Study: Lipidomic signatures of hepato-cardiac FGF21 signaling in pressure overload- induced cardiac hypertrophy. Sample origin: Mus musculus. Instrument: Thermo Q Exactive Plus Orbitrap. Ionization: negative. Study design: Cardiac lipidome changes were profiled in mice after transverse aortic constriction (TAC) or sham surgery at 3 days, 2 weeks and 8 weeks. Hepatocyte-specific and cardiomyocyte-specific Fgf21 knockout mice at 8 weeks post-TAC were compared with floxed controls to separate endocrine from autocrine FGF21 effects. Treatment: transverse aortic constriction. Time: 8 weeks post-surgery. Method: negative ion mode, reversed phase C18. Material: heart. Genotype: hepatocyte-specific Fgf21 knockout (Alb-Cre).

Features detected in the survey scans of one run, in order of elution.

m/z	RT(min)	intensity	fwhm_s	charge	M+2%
730.5404	10.23	1.0e5	21	-	-
258.9009	10.25	3.1e5	41	-	-
198.8636	10.25	2.1e5	38	-	-
818.5720	10.27	3.1e5	11	1	-
736.5721	10.27	1.4e5	9	1	-
746.5508	10.27	1.2e5	11	1	-
293.1797	10.28	6.8e4	92	-	-
806.5930	10.28	6.4e4	8	-	-
238.9321	10.29	6.3e4	110	-	-
230.9880	10.29	6.3e4	4	-	-
212.9972	10.30	6.4e4	4	-	-
583.0400	10.30	6.1e4	109	-	-
421.0121	10.30	5.9e4	37	-	-
818.5331	10.32	9.4e4	8	1	-
850.4708	10.34	2.2e5	11	1	-
898.4762	10.36	1.0e5	10	-	-
899.4748	10.37	2.9e5	11	1	-
579.0279	10.37	6.9e4	56	-	-
908.6306	10.38	1.9e5	13	1	-
932.6400	10.39	8.9e4	12	1	-
861.5941	10.41	1.6e5	54	-	-
325.1810	10.41	1.4e5	145	-	-
515.0151	10.41	6.0e4	120	-	-
745.6113	10.42	3.9e5	20	1	-
762.6011	10.42	2.8e5	22	-	-
729.6163	10.42	1.7e5	20	1	-
775.5141	10.42	8.6e4	9	-	-
474.2864	10.42	6.3e4	18	-	-
866.4655	10.42	6.3e4	7	-	-
807.6412	10.42	6.1e4	13	-	-
743.5975	10.43	2.1e5	10	-	-
1141.8448	10.43	1.3e5	20	-	-
954.4416	10.43	6.3e4	6	-	-
952.5595	10.44	1.9e5	16	1	24
725.6424	10.44	1.9e5	19	1	-
164.8879	10.44	1.6e5	32	-	-
918.6100	10.44	1.3e5	14	1	-
633.0371	10.44	7.4e4	10	-	-
537.0182	10.44	6.5e4	17	-	-
166.8900	10.44	6.4e4	96	-	-
